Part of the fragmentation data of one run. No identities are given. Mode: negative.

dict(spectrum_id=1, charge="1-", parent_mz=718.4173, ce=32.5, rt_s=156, peak_list={61.9869: 999})

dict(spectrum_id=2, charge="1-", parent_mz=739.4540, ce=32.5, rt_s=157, peak_list={83.0236: 999, 92.1012: 49})

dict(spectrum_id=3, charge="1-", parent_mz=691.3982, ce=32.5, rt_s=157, peak_list={54.0031: 163, 59.0124: 726, 73.9865: 172, 92.0996: 710, 116.9586: 181, 143.8287: 189, 172.9658: 190, 192.7973: 186, 277.1813: 790, 347.2213: 319, 437.2542: 341, 655.4228: 999})

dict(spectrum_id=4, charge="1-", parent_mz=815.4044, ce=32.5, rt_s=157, peak_list={92.0981: 108, 100.9321: 301, 115.9194: 999, 157.2052: 70, 158.9742: 350, 305.9049: 68, 643.4902: 85})

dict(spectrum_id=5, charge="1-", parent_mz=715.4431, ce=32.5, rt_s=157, peak_list={59.0123: 999, 78.0643: 451, 83.8658: 461, 92.1020: 629, 102.8853: 447, 168.1751: 494, 177.8117: 512, 185.7757: 554, 277.1795: 953, 307.9362: 567, 334.1543: 543})

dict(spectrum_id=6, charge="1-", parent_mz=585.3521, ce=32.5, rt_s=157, peak_list={61.9869: 999, 63.0245: 98, 64.9562: 91, 92.1027: 128, 136.1357: 138, 155.8911: 121, 364.1801: 120, 392.1519: 108, 396.4008: 122, 579.8038: 115})

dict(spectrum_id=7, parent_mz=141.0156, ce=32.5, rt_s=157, peak_list={59.0124: 999})

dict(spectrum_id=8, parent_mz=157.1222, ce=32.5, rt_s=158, peak_list={59.0124: 149, 73.0550: 19, 92.1029: 54, 98.9376: 173, 113.0594: 22, 113.0957: 47, 113.9248: 513, 114.9325: 38, 139.0748: 25, 157.1222: 999})

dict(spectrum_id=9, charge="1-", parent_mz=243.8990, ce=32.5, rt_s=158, peak_list={61.9869: 999, 115.9193: 35, 197.9055: 312, 243.8989: 133})

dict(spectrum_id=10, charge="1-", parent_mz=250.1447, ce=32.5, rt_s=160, peak_list={61.9869: 60, 66.0815: 33, 72.0210: 31, 92.0995: 58, 221.2659: 43, 250.1447: 999})

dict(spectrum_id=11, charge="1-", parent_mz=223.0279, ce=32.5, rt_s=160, peak_list={61.9868: 24, 74.9891: 59, 83.0583: 11, 92.1012: 16, 92.9998: 16, 94.0558: 14, 107.1075: 11, 135.1258: 11, 149.0084: 38, 206.9956: 16, 223.0277: 999})

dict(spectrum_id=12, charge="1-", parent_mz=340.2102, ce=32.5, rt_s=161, peak_list={61.9869: 999, 148.8790: 22, 232.9752: 24, 242.9284: 26})

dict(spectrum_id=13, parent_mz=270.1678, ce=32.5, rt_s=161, peak_list={57.8609: 372, 70.0625: 397, 73.2900: 416, 88.1966: 419, 92.0982: 999, 92.1032: 810, 113.6201: 455})

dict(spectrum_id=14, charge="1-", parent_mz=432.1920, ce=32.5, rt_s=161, peak_list={59.0122: 551, 59.0150: 119, 92.0967: 120, 92.1019: 177, 213.2176: 129, 243.8164: 146, 255.2326: 999, 432.1947: 173})

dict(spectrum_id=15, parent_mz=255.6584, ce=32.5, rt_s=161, peak_list={255.2326: 999, 255.2878: 6})

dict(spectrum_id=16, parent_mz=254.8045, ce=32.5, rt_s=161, peak_list={73.4786: 348, 80.2155: 371, 92.1019: 999, 92.1737: 360})

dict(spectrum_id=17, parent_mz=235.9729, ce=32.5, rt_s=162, peak_list={59.0124: 999, 60.0158: 24, 191.9825: 51, 208.9503: 35})

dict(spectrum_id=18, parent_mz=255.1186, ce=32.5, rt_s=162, peak_list={63.6205: 800, 98.1730: 886, 127.2738: 928, 134.2445: 896, 190.2618: 999})

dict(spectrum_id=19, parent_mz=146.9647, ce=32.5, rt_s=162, peak_list={61.9869: 999})

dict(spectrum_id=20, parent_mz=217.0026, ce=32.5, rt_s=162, peak_list={59.0124: 999, 61.9868: 274, 92.1026: 37, 170.8865: 146, 174.9915: 340, 217.0020: 220})

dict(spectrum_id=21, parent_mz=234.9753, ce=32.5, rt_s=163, peak_list={59.0124: 999, 92.1010: 24, 131.9712: 36, 148.9374: 27, 207.9523: 74})

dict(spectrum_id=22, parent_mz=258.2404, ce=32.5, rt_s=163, peak_list={63.9876: 243, 92.0977: 320, 92.1024: 436, 100.1291: 278, 258.2419: 999})

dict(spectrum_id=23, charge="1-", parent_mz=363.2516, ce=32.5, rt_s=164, peak_list={59.0123: 177, 119.9231: 48, 200.7711: 55, 281.2486: 999})

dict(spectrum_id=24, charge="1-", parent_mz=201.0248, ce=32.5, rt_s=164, peak_list={59.0123: 999, 75.1020: 20, 77.9467: 20, 92.1012: 33, 99.9244: 124, 114.1363: 21, 157.0347: 70, 159.0135: 38, 201.0246: 180})

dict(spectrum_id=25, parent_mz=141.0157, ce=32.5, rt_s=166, peak_list={59.0124: 999})

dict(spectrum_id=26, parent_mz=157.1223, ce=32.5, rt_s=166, peak_list={57.0330: 32, 59.0123: 78, 61.0077: 20, 97.0645: 30, 98.9377: 131, 113.0960: 66, 113.9249: 460, 114.9322: 37, 151.1900: 21, 157.1223: 999})

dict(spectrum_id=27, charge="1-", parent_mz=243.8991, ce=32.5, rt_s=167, peak_list={61.9869: 999, 92.0985: 36, 92.1044: 22, 115.9193: 39, 151.9128: 23, 197.9058: 337, 243.8987: 146})

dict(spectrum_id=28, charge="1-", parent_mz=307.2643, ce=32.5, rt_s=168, peak_list={53.2426: 66, 62.2105: 63, 71.7547: 79, 74.3168: 64, 81.3243: 66, 81.5706: 61, 90.5549: 63, 90.9234: 70, 91.3867: 68, 307.2648: 999})

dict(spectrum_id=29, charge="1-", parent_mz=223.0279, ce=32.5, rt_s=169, peak_list={61.9867: 53, 74.9894: 70, 77.0993: 35, 92.1002: 32, 129.0275: 29, 223.0279: 999})

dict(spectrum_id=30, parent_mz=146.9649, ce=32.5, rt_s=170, peak_list={61.9869: 999})

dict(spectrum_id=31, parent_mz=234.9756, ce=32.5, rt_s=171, peak_list={59.0124: 999, 148.9378: 27, 154.3689: 22, 207.9521: 64})

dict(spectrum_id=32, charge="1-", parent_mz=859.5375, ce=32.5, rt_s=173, peak_list={83.0121: 218, 109.9606: 217, 117.8870: 189, 176.9753: 222, 205.1594: 352, 221.1176: 777, 277.1803: 999, 333.1719: 323, 551.3379: 334, 641.3787: 306, 701.7700: 219, 766.0483: 199})

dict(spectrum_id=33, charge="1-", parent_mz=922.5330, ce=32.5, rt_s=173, peak_list={77.0016: 897, 92.0980: 999, 246.7575: 854, 274.0338: 907, 485.1394: 818, 538.1057: 891, 665.9547: 932, 727.1115: 908})

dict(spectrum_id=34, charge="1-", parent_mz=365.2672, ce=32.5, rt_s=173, peak_list={59.0124: 155, 283.2643: 999, 365.2668: 50})

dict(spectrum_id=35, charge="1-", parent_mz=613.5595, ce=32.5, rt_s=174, peak_list={53.7332: 25, 77.2079: 28, 79.4634: 26, 92.0995: 51, 94.3562: 24, 145.3223: 28, 155.2109: 32, 283.2643: 999})

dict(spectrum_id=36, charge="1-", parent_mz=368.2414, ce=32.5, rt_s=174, peak_list={61.9869: 999, 92.1023: 95, 182.0185: 35, 350.2737: 35, 358.7839: 34})

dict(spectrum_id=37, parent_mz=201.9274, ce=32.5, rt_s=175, peak_list={59.0123: 999, 60.0805: 102, 61.9869: 196, 73.0278: 107, 92.1024: 176, 116.9271: 318})

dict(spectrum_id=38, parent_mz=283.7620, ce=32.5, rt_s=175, peak_list={283.2643: 999})

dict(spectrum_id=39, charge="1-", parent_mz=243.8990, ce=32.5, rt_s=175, peak_list={61.9869: 999, 115.9193: 28, 151.9125: 27, 197.9057: 349, 243.8991: 133})

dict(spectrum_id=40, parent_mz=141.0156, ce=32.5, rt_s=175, peak_list={59.0124: 999})

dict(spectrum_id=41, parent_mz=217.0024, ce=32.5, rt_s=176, peak_list={59.0124: 999, 61.9869: 272, 73.9884: 22, 81.9689: 23, 86.0144: 33, 92.0987: 89, 165.9765: 32, 170.8865: 217, 174.9915: 381, 217.0027: 209})

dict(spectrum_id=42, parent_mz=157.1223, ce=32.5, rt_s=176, peak_list={55.0286: 27, 57.0330: 30, 59.0125: 116, 98.9378: 185, 113.0959: 57, 113.9248: 454, 114.9330: 43, 139.0761: 28, 157.1223: 999})

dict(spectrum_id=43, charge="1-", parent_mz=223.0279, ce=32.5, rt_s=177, peak_list={59.0122: 32, 61.9868: 47, 63.9835: 26, 74.9895: 32, 128.0019: 36, 174.8623: 29, 223.0276: 999})

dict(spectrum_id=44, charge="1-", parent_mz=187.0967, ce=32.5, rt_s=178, peak_list={57.0330: 26, 92.1022: 24, 97.0644: 86, 123.0803: 30, 125.0959: 999, 143.1065: 20, 187.0967: 489})

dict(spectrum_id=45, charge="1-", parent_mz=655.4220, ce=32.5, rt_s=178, peak_list={59.0124: 999, 68.0555: 65, 68.0852: 55, 87.0439: 89, 92.1002: 64, 128.0224: 62, 177.0742: 65, 205.1589: 198, 259.1728: 87, 277.1811: 923, 347.2226: 437, 356.3267: 72, 395.2421: 86, 437.2556: 488, 655.4227: 355})

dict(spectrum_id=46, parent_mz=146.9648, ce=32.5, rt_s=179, peak_list={61.9869: 999, 92.1006: 23})

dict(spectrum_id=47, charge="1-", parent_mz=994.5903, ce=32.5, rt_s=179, peak_list={92.0991: 999, 131.9119: 675, 431.0450: 646, 636.9503: 673, 843.3522: 725, 873.1738: 835})

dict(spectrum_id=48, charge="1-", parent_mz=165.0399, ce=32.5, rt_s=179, peak_list={74.9893: 83, 91.0204: 25, 92.1004: 61, 92.9999: 26, 138.0549: 23, 149.0084: 999, 165.0399: 197})

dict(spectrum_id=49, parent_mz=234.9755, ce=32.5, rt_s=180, peak_list={59.0123: 999, 92.1008: 30, 148.9385: 50, 197.9608: 24, 207.9524: 27, 214.1655: 23, 234.9737: 31})

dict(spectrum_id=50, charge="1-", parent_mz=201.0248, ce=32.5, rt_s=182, peak_list={59.0123: 999, 92.1001: 83, 99.9242: 97, 125.0956: 32, 157.0348: 96, 159.0133: 40, 201.0246: 126})

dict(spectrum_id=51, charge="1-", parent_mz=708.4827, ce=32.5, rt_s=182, peak_list={59.0124: 143, 78.9574: 39, 81.9571: 32, 92.1031: 95, 110.8940: 32, 143.1065: 999, 149.8692: 31, 172.9210: 34, 244.7616: 34, 283.2643: 383, 312.1229: 35})

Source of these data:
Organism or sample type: Homo sapiens
MS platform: Thermo Q Exactive Orbitrap
Extract: MeOH:MeCN:H2O (5:3:2)
Material: cultured CD34+-derived reticulocytes
Method: lipidomics, negative mode
Title: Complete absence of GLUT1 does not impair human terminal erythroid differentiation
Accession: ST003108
